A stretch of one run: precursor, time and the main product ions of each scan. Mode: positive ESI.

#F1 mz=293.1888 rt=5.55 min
- 108.083[999]
- 168.102[790]
- 122.098[137]
- 206.089[135]
- 151.120[113]
- 126.089[102]
- 233.171[97]
- 151.095[96]
- 169.141[92]
- 150.090[90]

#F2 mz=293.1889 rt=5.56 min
- 108.083[999]
- 168.103[789]
- 150.092[382]
- 225.135[186]
- 169.106[185]
- 115.959[177]
- 111.050[146]
- 226.126[135]
- 218.104[129]
- 155.080[124]

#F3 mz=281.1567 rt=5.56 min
- 133.066[999]
- 147.084[466]
- 173.092[249]
- 107.049[247]
- 134.069[191]
- 193.077[168]
- 253.138[158]
- 111.046[156]
- 119.114[140]
- 129.067[133]

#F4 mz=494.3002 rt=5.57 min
- 414.342[999]
- 396.331[436]
- 415.345[321]
- 398.348[175]
- 494.299[174]
- 397.333[130]
- 416.349[46]
- 399.354[40]
- 180.103[37]
- 120.080[32]

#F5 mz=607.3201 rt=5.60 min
- 315.138[999]
- 180.104[716]
- 301.157[344]
- 303.172[293]
- 181.105[250]
- 482.230[209]
- 316.142[181]
- 607.325[169]
- 464.230[167]
- 299.143[154]

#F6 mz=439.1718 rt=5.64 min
- 223.090[999]
- 224.093[140]
- 196.079[109]
- 251.097[76]
- 171.070[71]
- 208.075[59]
- 222.081[56]
- 168.083[31]
- 195.093[29]
- 194.073[29]

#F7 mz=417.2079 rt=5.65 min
- 292.121[999]
- 232.101[559]
- 293.126[221]
- 417.209[156]
- 233.104[132]
- 218.085[105]
- 246.112[104]
- 274.112[86]
- 219.090[78]
- 180.103[73]

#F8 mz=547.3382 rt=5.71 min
- 298.172[999]
- 422.252[566]
- 547.337[397]
- 297.165[331]
- 272.156[317]
- 299.176[232]
- 423.255[203]
- 271.149[83]
- 424.259[64]
- 225.141[58]

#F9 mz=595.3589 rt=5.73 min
- 300.188[999]
- 299.180[490]
- 593.347[337]
- 425.274[294]
- 595.359[237]
- 301.190[232]
- 470.273[192]
- 345.183[181]
- 468.256[132]
- 285.164[100]

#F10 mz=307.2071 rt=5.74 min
- 182.120[999]
- 122.099[859]
- 247.183[161]
- 164.109[155]
- 183.124[105]
- 123.102[74]
- 126.094[72]
- 136.114[62]
- 180.104[41]
- 108.083[39]

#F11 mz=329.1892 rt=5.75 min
- 329.189[999]
- 148.076[193]
- 252.087[187]
- 121.103[180]
- 120.089[157]
- 212.123[148]
- 157.100[132]
- 110.103[120]
- 172.080[120]
- 193.051[118]

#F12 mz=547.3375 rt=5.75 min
- 298.171[999]
- 422.250[602]
- 547.337[448]
- 297.163[339]
- 272.155[323]
- 423.253[210]
- 299.176[148]
- 180.105[124]
- 503.277[109]
- 273.160[88]

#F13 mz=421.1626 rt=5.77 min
- 207.095[999]
- 295.147[323]
- 208.098[245]
- 235.099[206]
- 180.084[144]
- 206.088[134]
- 258.105[134]
- 168.105[118]
- 311.128[114]
- 243.094[111]

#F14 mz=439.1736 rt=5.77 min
- 207.096[999]
- 180.084[159]
- 192.083[152]
- 208.098[151]
- 235.102[135]
- 206.087[111]
- 169.055[75]
- 190.068[69]
- 339.166[59]
- 375.143[57]

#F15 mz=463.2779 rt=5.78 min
- 281.134[999]
- 282.136[235]
- 180.107[142]
- 361.087[131]
- 332.067[118]
- 463.279[111]
- 159.085[93]
- 206.124[93]
- 346.081[90]
- 168.102[85]

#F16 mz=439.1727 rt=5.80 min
- 207.095[999]
- 192.082[165]
- 180.083[152]
- 208.098[129]
- 235.101[127]
- 206.086[109]
- 169.055[83]
- 190.068[69]
- 339.165[57]
- 375.143[53]

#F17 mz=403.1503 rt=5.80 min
- 260.132[999]
- 260.036[318]
- 131.085[291]
- 159.120[289]
- 180.103[289]
- 167.089[285]
- 126.091[281]
- 123.077[277]
- 245.140[273]
- 160.084[259]

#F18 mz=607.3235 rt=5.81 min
- 180.105[999]
- 303.174[435]
- 181.108[149]
- 304.179[111]
- 301.157[78]
- 124.077[54]
- 315.142[43]
- 182.084[42]
- 164.075[35]
- 482.238[29]

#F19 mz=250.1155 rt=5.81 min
- 182.052[999]
- 134.048[678]
- 165.025[230]
- 184.048[152]
- 119.038[125]
- 167.029[116]
- 183.052[90]
- 107.037[86]
- 158.083[74]
- 97.067[73]

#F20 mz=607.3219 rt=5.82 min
- 180.104[999]
- 303.174[485]
- 301.159[264]
- 304.177[102]
- 181.107[93]
- 124.077[63]
- 302.162[57]
- 317.156[53]
- 347.165[53]
- 482.236[46]

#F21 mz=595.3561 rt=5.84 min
- 470.270[999]
- 595.358[708]
- 345.188[425]
- 471.274[300]
- 180.104[247]
- 271.100[147]
- 346.187[134]
- 593.334[131]
- 133.065[110]
- 289.111[96]

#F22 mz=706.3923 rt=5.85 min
- 706.392[999]
- 581.307[282]
- 582.314[139]
- 439.193[92]
- 180.103[79]
- 289.123[70]
- 704.374[40]
- 456.218[38]
- 271.113[37]
- 343.169[34]

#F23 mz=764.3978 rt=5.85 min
- 764.399[999]
- 639.310[291]
- 155.074[169]
- 180.103[127]
- 343.173[93]
- 762.359[80]
- 173.083[72]
- 439.194[58]
- 150.094[57]
- 640.322[56]

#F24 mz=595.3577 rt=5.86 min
- 470.273[999]
- 595.352[931]
- 345.187[891]
- 166.085[378]
- 471.274[348]
- 346.185[339]
- 180.105[320]
- 151.042[305]
- 344.175[232]
- 300.174[195]

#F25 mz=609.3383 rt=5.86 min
- 180.104[999]
- 303.174[411]
- 484.287[300]
- 359.199[206]
- 181.106[200]
- 301.160[193]
- 302.159[114]
- 485.293[111]
- 319.170[106]
- 168.101[95]

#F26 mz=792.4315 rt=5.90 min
- 792.431[999]
- 667.344[97]
- 375.162[69]
- 155.073[50]
- 343.173[48]
- 668.351[47]
- 500.252[38]
- 790.420[38]
- 439.195[33]
- 180.104[32]

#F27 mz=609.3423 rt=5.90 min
- 180.105[999]
- 303.175[435]
- 181.106[136]
- 304.180[93]
- 484.270[76]
- 182.083[58]
- 164.073[58]
- 287.145[56]
- 124.078[51]
- 301.162[47]

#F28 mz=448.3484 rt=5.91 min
- 430.338[999]
- 273.224[500]
- 448.350[278]
- 168.105[269]
- 255.213[266]
- 431.342[245]
- 137.048[216]
- 274.231[178]
- 223.129[161]
- 149.097[155]

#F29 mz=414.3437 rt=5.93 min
- 414.346[999]
- 180.104[519]
- 180.048[308]
- 290.114[281]
- 151.117[272]
- 207.093[262]
- 166.088[260]
- 275.177[258]
- 370.169[258]
- 149.102[256]

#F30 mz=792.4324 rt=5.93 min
- 792.433[999]
- 155.073[221]
- 180.105[132]
- 595.368[124]
- 667.345[124]
- 129.105[91]
- 343.176[78]
- 375.159[68]
- 376.169[67]
- 160.078[67]

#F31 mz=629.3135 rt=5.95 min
- 291.177[999]
- 168.105[971]
- 327.139[659]
- 329.155[639]
- 180.107[612]
- 202.088[578]
- 293.188[544]
- 150.091[461]
- 204.067[434]
- 166.089[404]

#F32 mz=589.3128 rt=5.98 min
- 465.233[999]
- 464.223[642]
- 466.240[572]
- 589.312[352]
- 467.244[270]
- 450.212[235]
- 299.142[113]
- 420.229[102]
- 451.210[93]
- 390.186[88]

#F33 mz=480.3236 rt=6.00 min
- 382.356[999]
- 480.321[499]
- 400.365[374]
- 401.370[339]
- 383.356[303]
- 297.132[203]
- 287.207[195]
- 345.193[178]
- 159.119[165]
- 150.097[158]

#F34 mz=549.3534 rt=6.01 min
- 300.188[999]
- 549.353[634]
- 299.180[595]
- 301.195[521]
- 424.267[515]
- 426.281[360]
- 425.273[350]
- 427.285[112]
- 302.197[105]
- 166.089[37]

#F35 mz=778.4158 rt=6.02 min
- 778.417[999]
- 155.073[357]
- 653.326[315]
- 180.104[223]
- 439.187[171]
- 343.168[165]
- 173.087[143]
- 318.166[124]
- 776.381[123]
- 595.357[122]

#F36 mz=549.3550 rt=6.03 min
- 300.189[999]
- 299.181[465]
- 549.354[251]
- 301.192[207]
- 425.274[173]
- 424.267[130]
- 426.279[81]
- 302.196[33]

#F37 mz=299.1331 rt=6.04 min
- 107.051[999]
- 133.067[827]
- 145.067[482]
- 245.098[143]
- 263.111[122]
- 134.069[113]
- 105.071[107]
- 121.066[107]
- 149.061[96]
- 108.054[92]

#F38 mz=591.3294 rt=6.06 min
- 466.243[999]
- 299.145[398]
- 467.245[258]
- 591.328[227]
- 300.147[73]
- 468.250[63]
- 406.219[28]
- 464.227[27]

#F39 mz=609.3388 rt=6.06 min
- 180.105[999]
- 303.176[358]
- 181.108[125]
- 484.254[111]
- 182.083[87]
- 124.078[80]
- 304.178[70]
- 164.072[64]
- 287.142[36]
- 485.252[36]

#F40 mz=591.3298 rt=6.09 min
- 466.242[999]
- 299.145[540]
- 467.245[332]
- 591.330[211]
- 300.147[102]
- 468.248[59]
- 406.220[43]
- 464.227[27]
- 301.156[24]
- 465.229[21]

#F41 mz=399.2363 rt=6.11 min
- 168.105[999]
- 108.083[252]
- 150.094[229]
- 107.052[229]
- 274.150[162]
- 293.191[141]
- 169.108[114]
- 275.178[98]
- 126.093[61]
- 166.089[37]

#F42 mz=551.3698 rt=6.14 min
- 426.284[999]
- 301.196[883]
- 551.368[581]
- 427.286[360]
- 300.189[247]
- 302.201[193]
- 299.180[114]
- 428.287[57]
- 126.096[51]
- 303.204[45]

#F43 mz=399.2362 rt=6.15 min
- 168.103[999]
- 150.095[282]
- 107.051[269]
- 274.151[244]
- 169.106[220]
- 108.083[167]
- 166.088[161]
- 275.182[144]
- 180.106[115]
- 293.192[115]

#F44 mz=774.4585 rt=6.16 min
- 774.456[999]
- 357.187[716]
- 649.375[690]
- 650.377[354]
- 358.192[247]
- 482.273[229]
- 180.105[198]
- 155.072[120]
- 595.367[117]
- 345.186[94]

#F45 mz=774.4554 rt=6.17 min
- 357.186[999]
- 649.370[922]
- 774.454[821]
- 180.105[593]
- 650.384[416]
- 155.072[413]
- 482.272[375]
- 303.170[298]
- 296.131[251]
- 358.186[204]

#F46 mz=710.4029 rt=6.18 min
- 585.320[999]
- 343.171[819]
- 586.321[420]
- 710.402[315]
- 155.071[267]
- 180.104[226]
- 344.174[224]
- 469.254[208]
- 456.253[205]
- 468.259[182]

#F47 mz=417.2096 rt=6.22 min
- 292.122[999]
- 232.099[697]
- 302.145[255]
- 357.180[187]
- 293.125[173]
- 256.139[170]
- 259.109[170]
- 160.080[167]
- 132.012[162]
- 264.124[150]

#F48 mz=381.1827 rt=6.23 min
- 263.085[999]
- 264.088[280]
- 281.095[220]
- 155.071[185]
- 206.086[160]
- 379.246[119]
- 291.081[98]
- 193.130[96]
- 207.089[92]
- 362.151[78]

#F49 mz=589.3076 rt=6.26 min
- 464.226[999]
- 466.240[746]
- 297.130[448]
- 299.146[410]
- 465.228[409]
- 180.105[294]
- 589.311[184]
- 289.159[170]
- 155.072[151]
- 168.106[148]

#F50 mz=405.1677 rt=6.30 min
- 207.095[999]
- 385.294[936]
- 367.283[651]
- 180.084[517]
- 403.304[418]
- 192.083[410]
- 258.109[312]
- 386.297[287]
- 368.283[270]
- 190.069[251]

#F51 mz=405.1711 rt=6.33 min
- 207.095[999]
- 180.083[464]
- 206.087[346]
- 258.110[222]
- 153.073[207]
- 208.101[191]
- 192.079[189]
- 190.068[157]
- 178.084[134]
- 170.082[118]

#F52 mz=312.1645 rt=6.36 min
- 121.066[999]
- 107.051[803]
- 164.109[516]
- 147.084[341]
- 122.067[300]
- 93.073[285]
- 165.113[263]
- 149.063[236]
- 121.093[222]
- 149.104[209]

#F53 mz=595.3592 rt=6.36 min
- 470.273[999]
- 595.357[671]
- 345.185[530]
- 471.277[322]
- 180.103[258]
- 344.175[220]
- 166.086[168]
- 472.277[147]
- 346.190[128]
- 285.080[115]

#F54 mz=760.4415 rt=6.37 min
- 343.170[999]
- 468.257[339]
- 760.444[314]
- 344.174[277]
- 180.104[92]
- 469.258[90]
- 456.262[63]
- 155.071[61]
- 466.239[54]
- 303.194[43]

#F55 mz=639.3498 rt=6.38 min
- 180.104[999]
- 347.164[481]
- 181.108[119]
- 470.272[87]
- 305.192[86]
- 348.167[78]
- 168.067[43]
- 345.186[32]
- 166.086[28]
- 471.272[24]

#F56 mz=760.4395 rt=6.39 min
- 343.169[999]
- 325.202[518]
- 760.439[491]
- 468.252[366]
- 155.073[299]
- 180.103[256]
- 173.080[243]
- 141.058[213]
- 129.104[207]
- 469.271[202]

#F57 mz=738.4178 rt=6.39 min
- 180.104[999]
- 434.233[270]
- 181.107[137]
- 305.187[136]
- 435.238[61]
- 595.367[53]
- 293.189[41]
- 309.148[40]
- 99.047[39]
- 249.187[38]

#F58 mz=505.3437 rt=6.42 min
- 505.344[999]
- 285.117[392]
- 165.058[381]
- 133.067[148]
- 303.127[148]
- 153.055[87]
- 215.036[81]
- 168.104[69]
- 150.095[55]
- 232.105[54]

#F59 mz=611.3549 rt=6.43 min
- 168.104[999]
- 293.191[735]
- 150.093[453]
- 275.180[390]
- 166.089[225]
- 294.195[152]
- 169.108[134]
- 276.182[106]
- 180.104[101]
- 291.175[74]

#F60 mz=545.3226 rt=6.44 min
- 545.322[999]
- 420.232[418]
- 253.140[270]
- 421.240[200]
- 406.220[186]
- 404.200[181]
- 405.204[174]
- 422.246[144]
- 209.123[143]
- 420.323[135]

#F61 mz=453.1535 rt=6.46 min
- 223.091[999]
- 251.098[327]
- 194.076[319]
- 196.079[279]
- 205.080[187]
- 206.064[144]
- 195.093[136]
- 224.093[121]
- 168.083[116]
- 222.083[97]

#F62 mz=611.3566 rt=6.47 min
- 168.105[999]
- 293.191[706]
- 275.180[480]
- 150.094[413]
- 294.194[179]
- 169.107[108]
- 108.084[104]
- 276.184[99]
- 233.169[71]
- 126.093[64]

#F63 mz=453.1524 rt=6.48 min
- 223.090[999]
- 251.096[413]
- 194.076[370]
- 196.079[299]
- 224.092[195]
- 205.079[193]
- 168.084[153]
- 206.064[145]
- 195.092[141]
- 222.083[112]

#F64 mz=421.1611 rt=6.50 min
- 207.095[999]
- 192.081[195]
- 180.082[183]
- 208.099[169]
- 206.087[147]
- 190.069[88]
- 171.070[68]
- 169.056[62]
- 235.104[57]
- 168.104[47]

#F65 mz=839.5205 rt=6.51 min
- 547.339[999]
- 839.517[979]
- 545.320[691]
- 422.246[512]
- 548.338[440]
- 298.169[400]
- 155.074[389]
- 194.119[305]
- 837.511[276]
- 420.236[270]

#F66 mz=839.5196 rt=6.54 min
- 547.337[999]
- 839.522[959]
- 422.249[581]
- 545.319[322]
- 548.342[293]
- 194.120[214]
- 180.106[203]
- 298.169[192]
- 155.072[174]
- 714.439[158]

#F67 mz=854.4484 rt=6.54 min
- 854.447[999]
- 730.362[128]
- 729.365[126]
- 155.073[93]
- 343.171[92]
- 169.109[87]
- 205.111[80]
- 173.083[78]
- 129.067[75]
- 305.193[70]

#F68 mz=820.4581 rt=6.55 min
- 820.467[999]
- 155.072[118]
- 695.377[84]
- 818.459[70]
- 359.205[69]
- 343.167[68]
- 484.291[65]
- 180.101[63]
- 776.476[54]
- 818.420[52]

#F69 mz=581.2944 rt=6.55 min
- 271.098[999]
- 289.111[726]
- 151.041[635]
- 168.105[474]
- 133.066[388]
- 180.105[284]
- 139.043[233]
- 272.108[232]
- 299.138[175]
- 107.051[135]

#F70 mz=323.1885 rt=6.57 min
- 323.189[999]
- 180.106[217]
- 232.158[187]
- 159.117[144]
- 237.188[139]
- 169.109[130]
- 95.024[124]
- 157.132[120]
- 274.167[114]
- 164.064[112]

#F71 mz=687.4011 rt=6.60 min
- 355.195[999]
- 337.183[311]
- 180.104[226]
- 355.256[216]
- 353.240[176]
- 642.295[176]
- 194.117[173]
- 641.283[168]
- 181.111[167]
- 273.126[149]

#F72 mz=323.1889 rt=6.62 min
- 323.187[999]
- 125.048[128]
- 131.092[106]
- 213.095[98]
- 147.049[96]
- 199.062[89]
- 305.248[87]
- 120.976[83]
- 136.072[83]
- 96.977[80]

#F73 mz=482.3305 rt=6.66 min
- 184.075[999]
- 104.109[275]
- 180.106[152]
- 149.098[106]
- 125.001[85]
- 109.104[78]
- 301.116[71]
- 275.190[69]
- 185.077[68]
- 365.318[65]

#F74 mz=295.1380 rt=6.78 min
- 121.066[999]
- 107.051[959]
- 147.082[444]
- 149.063[339]
- 173.061[338]
- 103.056[188]
- 145.066[157]
- 171.083[133]
- 187.076[126]
- 122.070[114]

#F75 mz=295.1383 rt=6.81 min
- 121.066[999]
- 107.051[941]
- 147.081[269]
- 149.063[248]
- 187.077[180]
- 108.054[171]
- 173.062[161]
- 183.087[131]
- 103.058[124]
- 147.119[116]

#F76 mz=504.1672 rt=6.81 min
- 504.164[999]
- 398.132[280]
- 168.102[269]
- 180.108[240]
- 187.115[210]
- 256.203[208]
- 225.139[198]
- 211.150[191]
- 382.131[188]
- 149.103[181]

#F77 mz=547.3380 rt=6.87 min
- 422.251[999]
- 255.154[411]
- 423.256[367]
- 547.337[214]
- 256.158[92]
- 271.149[53]
- 424.261[53]
- 257.167[45]
- 180.103[29]
- 545.348[28]

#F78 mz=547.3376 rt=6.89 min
- 422.252[999]
- 255.153[429]
- 423.254[318]
- 547.338[223]
- 180.103[105]
- 256.156[64]
- 299.154[59]
- 173.144[58]
- 126.095[54]
- 545.354[53]

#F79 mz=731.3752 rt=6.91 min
- 617.341[999]
- 492.254[413]
- 618.339[297]
- 439.188[227]
- 493.255[149]
- 327.174[144]
- 367.171[125]
- 315.170[118]
- 619.352[111]
- 137.062[106]

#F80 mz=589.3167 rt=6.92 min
- 345.149[999]
- 257.168[622]
- 346.151[340]
- 327.177[281]
- 180.104[271]
- 202.086[271]
- 466.244[186]
- 589.325[162]
- 258.168[158]
- 134.100[155]

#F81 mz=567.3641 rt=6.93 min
- 180.104[999]
- 235.102[184]
- 126.091[123]
- 207.093[118]
- 351.180[104]
- 564.383[85]
- 181.106[68]
- 527.348[65]
- 199.143[63]
- 245.166[60]

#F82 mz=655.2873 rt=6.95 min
- 655.288[999]
- 596.284[63]
- 363.204[33]
- 343.172[30]
- 120.083[27]
- 181.102[26]
- 237.107[22]
- 637.346[22]
- 219.099[22]
- 344.140[22]

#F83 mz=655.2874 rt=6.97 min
- 655.286[999]
- 180.104[95]
- 363.212[78]
- 168.105[55]
- 293.179[52]
- 301.158[49]
- 126.092[46]
- 134.062[46]
- 181.104[43]
- 345.181[41]

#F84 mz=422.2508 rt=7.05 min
- 130.067[999]
- 168.104[364]
- 180.104[281]
- 131.070[113]
- 293.189[96]
- 150.094[55]
- 181.106[47]
- 108.081[45]
- 169.107[39]
- 207.093[30]

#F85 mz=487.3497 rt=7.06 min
- 487.349[999]
- 165.092[245]
- 121.103[201]
- 247.142[190]
- 205.163[187]
- 159.118[186]
- 173.135[183]
- 187.147[182]
- 219.141[181]
- 119.090[175]

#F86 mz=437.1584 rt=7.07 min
- 207.097[999]
- 180.084[474]
- 235.102[365]
- 190.068[353]
- 206.087[254]
- 208.098[199]
- 178.080[165]
- 192.072[111]
- 191.074[108]
- 153.072[106]

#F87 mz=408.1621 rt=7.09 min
- 263.086[999]
- 309.091[286]
- 291.081[232]
- 281.096[216]
- 264.087[179]
- 256.124[145]
- 207.091[75]
- 206.086[72]
- 257.133[57]
- 330.160[56]

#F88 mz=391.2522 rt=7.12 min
- 391.249[999]
- 331.229[419]
- 355.267[364]
- 283.152[295]
- 333.241[282]
- 356.266[269]
- 265.152[216]
- 96.045[206]
- 133.103[204]
- 131.089[200]

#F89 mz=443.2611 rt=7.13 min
- 137.073[999]
- 207.093[647]
- 208.097[598]
- 426.238[490]
- 181.087[484]
- 203.109[435]
- 270.118[430]
- 209.103[387]
- 125.073[308]
- 206.084[288]

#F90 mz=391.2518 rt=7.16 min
- 331.226[999]
- 133.102[838]
- 391.249[834]
- 333.238[815]
- 253.143[762]
- 147.120[743]
- 109.100[654]
- 213.165[627]
- 159.117[579]
- 177.129[544]

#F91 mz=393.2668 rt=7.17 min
- 393.267[999]
- 249.071[133]
- 391.254[127]
- 333.244[111]
- 220.132[100]
- 265.136[100]
- 107.090[99]
- 155.071[96]
- 147.077[96]
- 180.103[89]

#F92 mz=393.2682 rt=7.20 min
- 393.268[999]
- 155.069[299]
- 249.069[192]
- 333.239[188]
- 334.251[163]
- 145.106[152]
- 331.234[144]
- 189.127[141]
- 206.132[129]
- 265.145[125]

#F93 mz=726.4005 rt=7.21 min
- 726.398[999]
- 601.312[643]
- 416.200[617]
- 542.297[565]
- 583.306[541]
- 541.293[531]
- 708.394[405]
- 667.393[377]
- 584.298[358]
- 180.102[335]

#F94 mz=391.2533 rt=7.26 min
- 391.249[999]
- 331.228[249]
- 356.263[202]
- 145.105[196]
- 268.097[180]
- 293.191[172]
- 129.069[167]
- 156.080[165]
- 184.109[165]
- 235.135[164]

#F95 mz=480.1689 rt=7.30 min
- 270.147[999]
- 392.151[800]
- 149.099[751]
- 189.129[660]
- 270.108[467]
- 480.169[436]
- 175.115[370]
- 271.150[362]
- 165.091[331]
- 231.144[255]

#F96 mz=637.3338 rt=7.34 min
- 345.150[999]
- 180.104[254]
- 346.153[234]
- 347.155[50]
- 181.111[43]
- 305.191[28]
- 147.085[22]
- 138.060[21]
- 142.941[21]
- 327.132[21]

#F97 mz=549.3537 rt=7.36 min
- 180.105[999]
- 257.169[467]
- 134.099[270]
- 181.108[195]
- 258.174[77]
- 547.376[66]
- 549.351[56]
- 187.148[51]
- 299.177[50]
- 424.270[48]

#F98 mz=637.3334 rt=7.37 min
- 345.151[999]
- 346.155[278]
- 180.105[256]
- 181.112[73]
- 168.103[66]
- 345.067[63]
- 346.065[62]
- 510.144[52]
- 126.092[51]
- 393.269[51]

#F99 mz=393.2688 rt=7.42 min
- 215.183[999]
- 327.273[643]
- 393.268[578]
- 355.269[393]
- 201.167[359]
- 145.103[312]
- 309.264[305]
- 161.135[289]
- 159.119[289]
- 147.119[279]

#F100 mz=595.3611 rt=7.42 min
- 180.105[999]
- 303.175[296]
- 470.275[104]
- 181.108[102]
- 304.180[64]
- 235.100[58]
- 207.095[53]
- 305.192[41]
- 345.185[41]
- 595.362[34]

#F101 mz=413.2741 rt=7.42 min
- 413.275[999]
- 161.133[60]
- 193.124[60]
- 394.203[55]
- 233.152[51]
- 337.259[50]
- 189.167[49]
- 95.089[47]
- 215.187[44]
- 237.295[42]

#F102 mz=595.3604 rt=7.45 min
- 180.105[999]
- 303.174[297]
- 181.108[140]
- 470.274[70]
- 304.178[65]
- 345.185[60]
- 305.191[53]
- 595.355[38]
- 471.278[36]
- 124.077[35]

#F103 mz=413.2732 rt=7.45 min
- 413.272[999]
- 133.101[289]
- 119.089[266]
- 203.186[228]
- 161.138[216]
- 185.124[201]
- 411.286[196]
- 187.146[192]
- 224.159[180]
- 247.119[177]

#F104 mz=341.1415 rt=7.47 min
- 180.105[999]
- 224.063[382]
- 206.052[229]
- 181.106[154]
- 275.207[137]
- 331.135[135]
- 242.069[129]
- 121.099[128]
- 170.107[119]
- 166.084[100]

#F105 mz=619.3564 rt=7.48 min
- 315.173[999]
- 202.086[657]
- 327.173[279]
- 619.356[214]
- 316.176[207]
- 148.075[144]
- 203.088[88]
- 328.176[82]
- 313.156[57]
- 180.103[56]

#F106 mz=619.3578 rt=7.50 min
- 315.172[999]
- 202.087[641]
- 327.172[329]
- 316.175[217]
- 619.357[172]
- 148.075[166]
- 180.105[90]
- 203.090[70]
- 328.174[68]
- 283.182[26]

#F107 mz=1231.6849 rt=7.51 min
- 635.325[999]
- 510.235[739]
- 1231.688[576]
- 636.327[410]
- 155.071[317]
- 456.226[241]
- 349.148[193]
- 511.234[155]
- 367.159[129]
- 637.330[100]

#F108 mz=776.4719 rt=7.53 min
- 180.104[999]
- 484.288[819]
- 485.292[265]
- 359.203[224]
- 181.106[168]
- 305.191[150]
- 486.297[60]
- 360.205[55]
- 303.174[48]
- 126.091[45]

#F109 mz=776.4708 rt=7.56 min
- 180.104[999]
- 484.289[944]
- 485.291[378]
- 359.201[276]
- 181.108[104]
- 305.190[75]
- 486.296[68]
- 155.072[59]
- 303.171[50]
- 306.193[38]

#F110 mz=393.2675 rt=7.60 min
- 393.266[999]
- 355.267[806]
- 201.164[559]
- 215.183[487]
- 327.274[476]
- 309.261[444]
- 147.118[438]
- 145.103[416]
- 161.135[411]
- 199.150[374]

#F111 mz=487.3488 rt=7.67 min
- 487.352[999]
- 159.120[627]
- 201.169[438]
- 133.102[413]
- 135.119[361]
- 161.136[360]
- 203.142[328]
- 121.100[326]
- 215.184[319]
- 173.134[310]

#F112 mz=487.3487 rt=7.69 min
- 487.349[999]
- 203.147[185]
- 187.150[146]
- 145.103[141]
- 165.093[137]
- 199.149[121]
- 173.137[115]
- 149.098[110]
- 189.169[110]
- 155.087[99]

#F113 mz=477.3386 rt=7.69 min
- 141.068[999]
- 477.338[535]
- 417.318[234]
- 418.319[118]
- 142.069[77]
- 149.099[75]
- 201.169[67]
- 165.090[57]
- 237.169[55]
- 161.135[53]

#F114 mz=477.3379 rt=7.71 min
- 141.068[999]
- 477.339[558]
- 417.318[219]
- 142.070[105]
- 149.100[57]
- 475.310[55]
- 381.332[47]
- 418.319[46]
- 95.062[46]
- 165.091[44]

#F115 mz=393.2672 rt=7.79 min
- 355.273[999]
- 393.264[960]
- 337.252[632]
- 391.255[523]
- 356.270[456]
- 155.071[404]
- 173.135[299]
- 135.121[279]
- 213.167[264]
- 117.066[246]

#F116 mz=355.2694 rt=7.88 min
- 309.261[999]
- 145.104[886]
- 147.119[384]
- 355.271[377]
- 149.136[375]
- 199.149[310]
- 213.163[291]
- 161.136[269]
- 146.105[253]
- 159.116[225]

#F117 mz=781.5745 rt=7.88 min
- 373.281[999]
- 355.270[781]
- 309.263[510]
- 391.291[400]
- 374.283[233]
- 356.272[186]
- 337.259[182]
- 310.266[137]
- 392.295[90]
- 338.261[56]

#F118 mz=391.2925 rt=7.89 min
- 309.263[999]
- 145.104[787]
- 355.269[489]
- 199.151[336]
- 149.135[265]
- 215.183[262]
- 213.167[239]
- 310.266[235]
- 201.167[226]
- 159.119[222]

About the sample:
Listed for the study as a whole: Homo sapiens, Rattus norvegicus
MS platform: maXis
Preparation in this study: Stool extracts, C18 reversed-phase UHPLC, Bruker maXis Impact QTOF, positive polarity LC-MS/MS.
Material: stool
Method: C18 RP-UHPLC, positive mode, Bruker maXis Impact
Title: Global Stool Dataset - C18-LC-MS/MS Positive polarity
